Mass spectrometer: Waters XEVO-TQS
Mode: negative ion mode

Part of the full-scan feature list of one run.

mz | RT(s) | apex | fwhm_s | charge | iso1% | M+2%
284.310 | 391 | 1.1e6 | 29 | - | - | -
61.515 | 394 | 3.2e6 | 69 | - | - | -
95.000 | 394 | 2.2e6 | 79 | - | - | -
194.940 | 394 | 2.0e6 | 45 | - | - | -
194.684 | 394 | 1.8e6 | 34 | - | - | -
125.604 | 394 | 1.2e6 | 32 | - | - | -
196.988 | 394 | 1.2e6 | 42 | - | - | -
127.845 | 394 | 1.1e6 | 13 | - | - | -
146.731 | 394 | 9.2e5 | 13 | - | - | -
158.768 | 396 | 2.3e6 | 8 | - | - | -
211.393 | 396 | 1.7e6 | 18 | - | - | -
94.488 | 396 | 1.5e6 | 26 | - | - | -
123.939 | 396 | 1.4e6 | 16 | - | - | -
253.261 | 396 | 1.4e6 | 18 | - | - | -
154.990 | 396 | 1.3e6 | 74 | - | - | -
256.206 | 396 | 1.1e6 | 16 | - | - | -
127.909 | 396 | 8.1e5 | 24 | - | - | -
94.872 | 399 | 3.2e6 | 40 | - | - | -
172.980 | 399 | 2.4e6 | 58 | - | - | -
165.682 | 399 | 2.0e6 | 29 | - | - | -
174.645 | 399 | 1.9e6 | 55 | - | - | -
174.773 | 399 | 1.6e6 | 29 | - | - | -
498.887 | 399 | 1.3e6 | 21 | - | - | -
284.182 | 399 | 9.4e5 | 26 | - | - | -
154.670 | 399 | 9.3e5 | 45 | - | - | -
172.660 | 402 | 2.2e6 | 32 | - | - | -
205.119 | 402 | 1.7e6 | 21 | - | - | -
133.158 | 402 | 1.6e6 | 29 | - | - | -
125.988 | 402 | 1.1e6 | 45 | - | - | -
166.002 | 402 | 1.0e6 | 29 | - | - | -
124.067 | 402 | 9.5e5 | 11 | - | - | -
144.619 | 404 | 4.3e6 | 13 | - | - | -
144.683 | 404 | 4.3e6 | 18 | - | - | -
144.491 | 404 | 3.8e6 | 16 | - | - | -
450.045 | 404 | 3.7e6 | 47 | - | - | -
498.311 | 404 | 1.4e6 | 37 | - | - | -
60.043 | 404 | 1.2e6 | 21 | - | - | -
121.442 | 404 | 1.1e6 | 18 | - | - | -
233.096 | 404 | 1.0e6 | 26 | - | - | -
118.817 | 407 | 1.8e6 | 61 | - | - | -
166.130 | 407 | 1.4e6 | 45 | - | - | -
173.364 | 407 | 1.3e6 | 24 | - | - | -
211.201 | 407 | 1.0e6 | 40 | - | - | -
214.018 | 410 | 4.8e6 | 18 | - | - | -
132.966 | 410 | 2.3e6 | 37 | - | - | -
175.093 | 410 | 1.8e6 | 47 | - | - | -
94.616 | 412 | 2.2e6 | 58 | - | - | -
341.029 | 412 | 2.2e6 | 18 | - | - | -
201.150 | 412 | 1.7e6 | 18 | - | - | -
403.892 | 412 | 1.7e6 | 16 | - | - | -
154.862 | 412 | 1.6e6 | 21 | - | - | -
145.067 | 415 | 1.1e7 | 11 | - | - | -
145.259 | 415 | 9.8e6 | 13 | - | - | -
144.939 | 415 | 8.8e6 | 11 | - | - | -
145.131 | 415 | 8.2e6 | 11 | - | - | -
144.875 | 415 | 8.1e6 | 8 | - | - | -
144.747 | 415 | 7.2e6 | 11 | - | - | -
145.195 | 415 | 7.0e6 | 11 | - | - | -
144.811 | 415 | 6.6e6 | 8 | - | - | -
101.019 | 415 | 5.8e6 | 8 | - | - | -
145.003 | 415 | 5.4e6 | 8 | - | - | -
100.827 | 415 | 5.4e6 | 8 | - | - | -
144.555 | 415 | 5.2e6 | 16 | - | - | -
100.763 | 415 | 5.2e6 | 8 | - | - | -
145.323 | 415 | 4.8e6 | 8 | - | - | -
101.147 | 415 | 4.7e6 | 8 | - | - | -
100.955 | 415 | 4.6e6 | 21 | - | - | -
214.082 | 415 | 3.6e6 | 18 | - | - | -
101.083 | 415 | 3.2e6 | 8 | - | - | -
94.936 | 415 | 3.0e6 | 21 | - | - | -
101.211 | 415 | 2.9e6 | 18 | - | - | -
95.064 | 415 | 2.4e6 | 34 | - | - | -
400.947 | 415 | 2.3e6 | 11 | - | - | -
214.402 | 415 | 2.3e6 | 13 | - | - | -
132.902 | 415 | 2.2e6 | 16 | - | - | -
133.094 | 415 | 1.8e6 | 45 | - | - | -
614.105 | 415 | 1.4e6 | 18 | - | - | -
613.721 | 415 | 1.1e6 | 16 | - | - | -
217.539 | 417 | 1.1e7 | 11 | - | - | -
218.243 | 417 | 1.1e7 | 18 | - | - | -
217.475 | 417 | 7.1e6 | 11 | - | - | -
218.371 | 417 | 5.0e6 | 11 | - | - | -
403.508 | 417 | 3.0e6 | 13 | - | - | -
213.826 | 417 | 3.0e6 | 16 | - | - | -
217.411 | 417 | 2.9e6 | 18 | - | - | -
174.133 | 417 | 2.5e6 | 32 | - | - | -
173.621 | 417 | 2.3e6 | 18 | - | - | -
219.203 | 417 | 1.9e6 | 16 | - | - | -
403.636 | 417 | 1.7e6 | 18 | - | - | -
376.814 | 417 | 1.6e6 | 18 | - | - | -
400.755 | 417 | 1.5e6 | 18 | - | - | -
132.838 | 417 | 1.4e6 | 26 | - | - | -
133.223 | 417 | 1.3e6 | 45 | - | - | -
498.759 | 417 | 1.1e6 | 53 | - | - | -
219.907 | 417 | 1.0e6 | 16 | - | - | -
213.954 | 420 | 4.3e6 | 11 | - | - | -
94.744 | 420 | 3.5e6 | 13 | - | - | -
214.274 | 420 | 3.4e6 | 13 | - | - | -
213.762 | 420 | 3.3e6 | 21 | - | - | -
213.698 | 420 | 3.0e6 | 16 | - | - | -
214.338 | 420 | 2.2e6 | 16 | - | - | -
132.774 | 420 | 1.7e6 | 18 | - | - | -
340.773 | 420 | 1.5e6 | 24 | - | - | -
213.506 | 420 | 1.2e6 | 13 | - | - | -
265.169 | 420 | 8.6e5 | 21 | - | - | -
213.634 | 423 | 3.2e6 | 8 | - | - | -
214.978 | 423 | 2.0e6 | 32 | - | - | -
214.914 | 423 | 1.8e6 | 29 | - | - | -
214.466 | 423 | 1.5e6 | 26 | - | - | -
311.005 | 423 | 1.1e6 | 24 | - | - | -
272.659 | 425 | 8.2e6 | 18 | - | - | -
272.787 | 425 | 8.0e6 | 18 | - | - | -
272.915 | 425 | 7.4e6 | 21 | - | - | -
272.851 | 425 | 7.4e6 | 18 | - | - | -
272.595 | 425 | 7.3e6 | 18 | - | - | -
272.979 | 425 | 7.0e6 | 18 | - | - | -
272.403 | 425 | 5.1e6 | 18 | - | - | -
118.817 | 425 | 5.1e6 | 21 | - | - | -
73.872 | 425 | 5.0e6 | 18 | - | - | -
118.945 | 425 | 4.8e6 | 24 | - | - | -
272.467 | 425 | 4.4e6 | 18 | - | - | -
118.753 | 425 | 4.3e6 | 26 | - | - | -
72.399 | 425 | 4.2e6 | 8 | - | - | -
279.125 | 425 | 3.1e6 | 8 | - | - | -
118.433 | 425 | 2.9e6 | 32 | - | - | -
73.744 | 425 | 2.4e6 | 26 | - | - | -
278.805 | 425 | 2.4e6 | 13 | - | - | -
74.320 | 425 | 2.3e6 | 11 | - | - | -
100.122 | 425 | 2.1e6 | 11 | - | - | -
273.427 | 425 | 1.5e6 | 18 | - | - | -
258.703 | 425 | 1.2e6 | 16 | - | - | -
256.398 | 428 | 9.0e6 | 18 | - | - | -
99.354 | 428 | 8.5e6 | 18 | - | - | -
272.723 | 428 | 7.9e6 | 18 | - | - | -
272.531 | 428 | 6.2e6 | 18 | - | - | -
390.641 | 428 | 5.7e6 | 16 | - | - | -
273.235 | 428 | 5.5e6 | 18 | - | - | -
273.171 | 428 | 5.4e6 | 18 | - | - | -
390.897 | 428 | 5.0e6 | 18 | - | - | -
119.265 | 428 | 4.6e6 | 18 | - | - | -
390.705 | 428 | 4.1e6 | 18 | - | - | -
119.329 | 428 | 3.7e6 | 16 | - | - | -
256.334 | 428 | 3.0e6 | 21 | - | - | -
258.255 | 428 | 2.5e6 | 18 | - | - | -
214.786 | 428 | 1.8e6 | 16 | - | - | -
265.233 | 428 | 1.5e6 | 34 | - | - | -
278.997 | 428 | 1.5e6 | 13 | - | - | -
294.681 | 428 | 1.4e6 | 13 | - | - | -
294.809 | 428 | 1.3e6 | 11 | - | - | -
98.394 | 431 | 3.2e6 | 16 | - | - | -
278.869 | 431 | 2.2e6 | 11 | - | - | -
118.369 | 433 | 8.3e6 | 21 | - | - | -
118.881 | 433 | 4.2e6 | 21 | - | - | -
391.089 | 433 | 4.2e6 | 18 | - | - | -
390.833 | 433 | 4.0e6 | 16 | - | - | -
257.935 | 433 | 3.9e6 | 18 | - | - | -
258.127 | 433 | 3.6e6 | 16 | - | - | -
73.936 | 433 | 3.4e6 | 18 | - | - | -
258.063 | 433 | 3.2e6 | 18 | - | - | -
391.217 | 433 | 3.1e6 | 16 | - | - | -
391.281 | 433 | 3.0e6 | 11 | - | - | -
390.449 | 433 | 3.0e6 | 16 | - | - | -
390.385 | 433 | 2.8e6 | 13 | - | - | -
273.299 | 433 | 2.7e6 | 18 | - | - | -
257.615 | 433 | 2.6e6 | 18 | - | - | -
190.970 | 433 | 2.4e6 | 21 | - | - | -
390.321 | 433 | 2.3e6 | 13 | - | - | -
294.873 | 433 | 1.4e6 | 16 | - | - | -
99.930 | 433 | 1.2e6 | 16 | - | - | -
100.058 | 433 | 1.2e6 | 16 | - | - | -
99.290 | 436 | 1.1e7 | 21 | - | - | -
98.522 | 436 | 1.1e7 | 21 | - | - | -
337.060 | 436 | 9.8e6 | 13 | - | - | -
273.043 | 436 | 7.9e6 | 18 | - | - | -
273.107 | 436 | 7.3e6 | 18 | - | - | -
336.612 | 436 | 7.3e6 | 13 | - | - | -
257.423 | 436 | 7.2e6 | 18 | - | - | -
336.740 | 436 | 7.0e6 | 13 | - | - | -
257.487 | 436 | 6.6e6 | 18 | - | - | -
119.137 | 436 | 5.9e6 | 18 | - | - | -
98.458 | 436 | 5.8e6 | 21 | - | - | -
119.009 | 436 | 5.3e6 | 21 | - | - | -
74.000 | 436 | 5.0e6 | 18 | - | - | -
74.064 | 436 | 4.9e6 | 16 | - | - | -
119.073 | 436 | 4.8e6 | 21 | - | - | -
390.513 | 436 | 4.7e6 | 13 | - | - | -
119.201 | 436 | 4.7e6 | 24 | - | - | -
390.577 | 436 | 4.6e6 | 13 | - | - | -
337.252 | 436 | 4.3e6 | 18 | - | - | -
74.256 | 436 | 4.1e6 | 18 | - | - | -
390.961 | 436 | 3.9e6 | 16 | - | - | -
390.769 | 436 | 3.8e6 | 18 | - | - | -
118.625 | 436 | 3.6e6 | 18 | - | - | -
73.808 | 436 | 3.6e6 | 21 | - | - | -
257.807 | 436 | 3.5e6 | 18 | - | - | -
257.871 | 436 | 3.5e6 | 18 | - | - | -
73.680 | 436 | 3.4e6 | 18 | - | - | -
258.191 | 436 | 3.3e6 | 18 | - | - | -
74.128 | 436 | 3.3e6 | 21 | - | - | -
257.743 | 436 | 3.2e6 | 18 | - | - | -
118.689 | 436 | 3.2e6 | 29 | - | - | -
257.679 | 436 | 3.0e6 | 18 | - | - | -
257.999 | 436 | 2.7e6 | 18 | - | - | -
118.497 | 436 | 2.0e6 | 18 | - | - | -
118.561 | 439 | 3.7e6 | 29 | - | - | -
74.192 | 439 | 3.1e6 | 18 | - | - | -
73.616 | 439 | 3.0e6 | 18 | - | - | -
286.103 | 439 | 2.6e6 | 11 | - | - | -
285.591 | 439 | 2.3e6 | 16 | - | - | -
206.079 | 439 | 2.0e6 | 13 | - | - | -
99.418 | 439 | 2.0e6 | 18 | - | - | -
283.030 | 441 | 4.3e6 | 29 | - | - | -
215.170 | 441 | 1.5e6 | 32 | - | - | -
199.037 | 441 | 9.7e5 | 29 | - | - | -
145.515 | 444 | 1.1e7 | 11 | - | - | -
146.347 | 444 | 9.3e6 | 13 | - | - | -
145.451 | 444 | 6.2e6 | 13 | - | - | -
127.845 | 444 | 6.2e6 | 16 | - | - | -
127.909 | 444 | 5.9e6 | 11 | - | - | -
127.652 | 444 | 4.7e6 | 13 | - | - | -
128.165 | 444 | 4.6e6 | 8 | - | - | -
128.293 | 444 | 4.0e6 | 16 | - | - | -
128.101 | 444 | 3.7e6 | 13 | - | - | -
127.973 | 444 | 3.5e6 | 13 | - | - | -
250.765 | 444 | 3.4e6 | 13 | - | - | -
120.930 | 444 | 3.2e6 | 42 | - | - | -
250.637 | 444 | 3.0e6 | 13 | - | - | -
285.783 | 444 | 2.6e6 | 11 | - | - | -
190.906 | 444 | 2.4e6 | 34 | - | - | -
283.606 | 444 | 2.3e6 | 24 | - | - | -
205.759 | 444 | 2.2e6 | 13 | - | - | -
250.701 | 444 | 2.1e6 | 13 | - | - | -
191.034 | 444 | 1.9e6 | 16 | - | - | -
123.939 | 444 | 1.4e6 | 45 | - | - | -
124.003 | 444 | 1.1e6 | 37 | - | - | -
283.734 | 444 | 1.0e6 | 50 | - | - | -
198.909 | 444 | 9.3e5 | 32 | - | - | -
302.619 | 446 | 1.1e7 | 11 | - | - | -
128.485 | 446 | 8.0e6 | 8 | - | - | -
129.381 | 446 | 7.4e6 | 8 | - | - | -
302.171 | 446 | 6.1e6 | 11 | - | - | -
147.948 | 446 | 6.0e6 | 8 | - | - | -
164.914 | 446 | 5.9e6 | 42 | - | - | -
148.076 | 446 | 5.5e6 | 11 | - | - | -
148.012 | 446 | 5.0e6 | 16 | - | - | -
148.140 | 446 | 4.9e6 | 16 | - | - | -
178.934 | 446 | 4.8e6 | 13 | - | - | -
250.957 | 446 | 4.6e6 | 8 | - | - | -
283.094 | 446 | 4.3e6 | 34 | - | - | -
148.268 | 446 | 4.2e6 | 8 | - | - | -
147.820 | 446 | 4.0e6 | 16 | - | - | -
251.085 | 446 | 3.9e6 | 8 | - | - | -
147.756 | 446 | 3.4e6 | 16 | - | - | -
301.531 | 446 | 3.0e6 | 18 | - | - | -
251.213 | 446 | 2.9e6 | 16 | - | - | -
250.829 | 446 | 2.9e6 | 16 | - | - | -
148.844 | 446 | 2.8e6 | 18 | - | - | -
148.716 | 446 | 2.5e6 | 18 | - | - | -
205.951 | 446 | 2.5e6 | 13 | - | - | -
251.149 | 446 | 2.3e6 | 13 | - | - | -
449.917 | 446 | 2.3e6 | 18 | - | - | -
253.133 | 446 | 2.1e6 | 26 | - | - | -
148.460 | 446 | 1.6e6 | 18 | - | - | -
205.823 | 446 | 1.6e6 | 16 | - | - | -
265.041 | 446 | 1.5e6 | 53 | - | - | -
165.170 | 449 | 6.3e6 | 34 | - | - | -
255.310 | 449 | 4.3e6 | 76 | - | - | -
206.143 | 449 | 3.2e6 | 18 | - | - | -
148.908 | 449 | 2.3e6 | 29 | - | - | -
138.857 | 449 | 2.0e6 | 18 | - | - | -
450.237 | 449 | 1.9e6 | 53 | - | - | -
164.978 | 452 | 6.1e6 | 32 | - | - | -
283.222 | 452 | 3.5e6 | 76 | - | - | -
121.122 | 452 | 3.2e6 | 37 | - | - | -
61.771 | 452 | 3.0e6 | 37 | - | - | -
61.579 | 452 | 2.5e6 | 34 | - | - | -
148.524 | 452 | 2.4e6 | 32 | - | - | -
164.465 | 452 | 2.4e6 | 37 | - | - | -
94.552 | 452 | 2.2e6 | 37 | - | - | -
498.887 | 452 | 1.7e6 | 16 | - | - | -
478.211 | 452 | 1.5e6 | 26 | - | - | -
164.529 | 454 | 4.2e6 | 34 | - | - | -
61.643 | 454 | 3.9e6 | 29 | - | - | -
61.835 | 454 | 3.7e6 | 32 | - | - | -
115.104 | 457 | 4.7e6 | 21 | - | - | -
255.438 | 457 | 3.9e6 | 24 | - | - | -
140.905 | 457 | 3.4e6 | 11 | - | - | -
450.109 | 457 | 2.9e6 | 26 | - | - | -
120.802 | 457 | 2.9e6 | 32 | - | - | -
255.566 | 457 | 2.4e6 | 40 | - | - | -
449.981 | 457 | 2.2e6 | 82 | - | - | -
120.546 | 457 | 2.1e6 | 24 | - | - | -
450.494 | 457 | 2.0e6 | 32 | - | - | -
141.225 | 457 | 1.8e6 | 34 | - | - | -
140.713 | 457 | 1.6e6 | 40 | - | - | -
133.863 | 457 | 1.6e6 | 16 | - | - | -
478.339 | 457 | 1.6e6 | 21 | - | - | -
149.292 | 457 | 1.6e6 | 26 | - | - | -
284.374 | 457 | 1.3e6 | 26 | - | - | -
134.055 | 457 | 1.2e6 | 21 | - | - | -
133.735 | 457 | 1.1e6 | 13 | - | - | -
201.214 | 457 | 1.1e6 | 16 | - | - | -
88.790 | 457 | 1.0e6 | 13 | - | - | -
115.232 | 460 | 4.7e6 | 18 | - | - | -
115.040 | 460 | 4.0e6 | 26 | - | - | -
132.390 | 460 | 3.9e6 | 18 | - | - | -
94.680 | 460 | 3.8e6 | 37 | - | - | -
121.058 | 460 | 3.7e6 | 24 | - | - | -
62.091 | 460 | 3.6e6 | 34 | - | - | -
133.415 | 460 | 3.1e6 | 26 | - | - | -
121.250 | 460 | 3.0e6 | 37 | - | - | -
450.045 | 460 | 2.8e6 | 34 | - | - | -
282.646 | 460 | 2.8e6 | 16 | - | - | -
94.808 | 460 | 2.6e6 | 37 | - | - | -
58.442 | 460 | 2.5e6 | 47 | - | - | -
114.528 | 460 | 2.4e6 | 32 | - | - | -
61.515 | 460 | 2.0e6 | 34 | - | - | -
120.610 | 460 | 1.9e6 | 32 | - | - | -
115.296 | 460 | 1.9e6 | 18 | - | - | -
141.097 | 460 | 1.7e6 | 34 | - | - | -
478.083 | 460 | 1.5e6 | 21 | - | - | -
154.670 | 460 | 1.4e6 | 13 | - | - | -
150.893 | 460 | 1.0e6 | 37 | - | - | -
150.829 | 460 | 8.1e5 | 26 | - | - | -
133.351 | 462 | 8.6e6 | 21 | - | - | -
217.027 | 462 | 4.3e6 | 45 | - | - | -
61.963 | 462 | 4.2e6 | 29 | - | - | -
217.283 | 462 | 3.3e6 | 34 | - | - | -
140.777 | 462 | 2.5e6 | 29 | - | - | -
478.403 | 462 | 1.6e6 | 21 | - | - | -
255.694 | 462 | 1.6e6 | 21 | - | - | -
132.454 | 465 | 7.2e6 | 18 | - | - | -
114.912 | 465 | 4.8e6 | 21 | - | - | -
217.155 | 465 | 3.7e6 | 29 | - | - | -
61.707 | 465 | 3.5e6 | 21 | - | - | -
217.347 | 465 | 3.0e6 | 58 | - | - | -
120.994 | 465 | 2.9e6 | 40 | - | - | -
141.033 | 465 | 2.7e6 | 24 | - | - | -
141.161 | 465 | 2.6e6 | 34 | - | - | -
120.866 | 465 | 2.6e6 | 29 | - | - | -
288.920 | 465 | 2.6e6 | 16 | - | - | -
62.219 | 465 | 2.5e6 | 26 | - | - | -
288.664 | 465 | 2.0e6 | 16 | - | - | -
289.048 | 465 | 2.0e6 | 21 | - | - | -
164.401 | 465 | 1.5e6 | 29 | - | - | -
256.334 | 465 | 1.4e6 | 24 | - | - | -
217.411 | 465 | 1.3e6 | 16 | - | - | -
140.521 | 465 | 1.2e6 | 21 | - | - | -
135.911 | 465 | 9.4e5 | 16 | - | - | -
164.722 | 468 | 8.1e6 | 32 | - | - | -
165.106 | 468 | 6.3e6 | 37 | - | - | -
164.850 | 468 | 5.5e6 | 37 | - | - | -
165.234 | 468 | 5.2e6 | 34 | - | - | -
114.976 | 468 | 5.2e6 | 26 | - | - | -
114.592 | 468 | 3.9e6 | 18 | - | - | -
62.155 | 468 | 3.9e6 | 32 | - | - | -
165.362 | 468 | 2.5e6 | 34 | - | - | -
140.841 | 468 | 2.3e6 | 37 | - | - | -
179.254 | 468 | 2.2e6 | 34 | - | - | -
265.105 | 468 | 1.7e6 | 18 | - | - | -
121.314 | 468 | 1.6e6 | 24 | - | - | -
269.074 | 468 | 1.4e6 | 13 | - | - | -
450.622 | 468 | 1.3e6 | 11 | - | - | -
399.219 | 468 | 1.0e6 | 21 | - | - | -
164.658 | 470 | 7.1e6 | 32 | - | - | -
164.786 | 470 | 6.7e6 | 32 | - | - | -
165.042 | 470 | 6.5e6 | 29 | - | - | -
164.593 | 470 | 4.9e6 | 34 | - | - | -
94.616 | 470 | 3.4e6 | 34 | - | - | -
140.585 | 470 | 2.3e6 | 29 | - | - | -
450.302 | 470 | 1.8e6 | 29 | - | - | -
253.197 | 470 | 1.7e6 | 53 | - | - | -
140.649 | 470 | 1.6e6 | 24 | - | - | -
450.173 | 470 | 1.4e6 | 37 | - | - | -
449.789 | 470 | 1.4e6 | 40 | - | - | -
477.891 | 470 | 1.0e6 | 32 | - | - | -
256.526 | 473 | 4.8e6 | 16 | - | - | -
94.872 | 473 | 4.0e6 | 37 | - | - | -
165.298 | 473 | 3.4e6 | 37 | - | - | -
211.073 | 473 | 2.8e6 | 74 | - | - | -
256.462 | 473 | 2.4e6 | 29 | - | - | -
330.723 | 473 | 1.7e6 | 16 | - | - | -
179.318 | 473 | 1.6e6 | 47 | - | - | -
264.785 | 473 | 1.4e6 | 16 | - | - | -
478.531 | 473 | 1.3e6 | 32 | - | - | -
283.670 | 473 | 1.3e6 | 32 | - | - | -
478.275 | 473 | 1.2e6 | 37 | - | - | -
175.157 | 475 | 1.1e7 | 16 | - | - | -
175.093 | 475 | 1.1e7 | 21 | - | - | -
175.221 | 475 | 9.0e6 | 24 | - | - | -
174.453 | 475 | 8.2e6 | 26 | - | - | -
96.345 | 475 | 6.8e6 | 18 | - | - | -
216.642 | 475 | 4.4e6 | 26 | - | - | -
98.906 | 475 | 4.1e6 | 16 | - | - | -
94.744 | 475 | 3.0e6 | 40 | - | - | -
98.714 | 475 | 2.8e6 | 18 | - | - | -
256.398 | 475 | 2.4e6 | 18 | - | - | -
252.685 | 475 | 2.3e6 | 18 | - | - | -
252.941 | 475 | 2.3e6 | 8 | - | - | -
252.877 | 475 | 2.1e6 | 21 | - | - | -
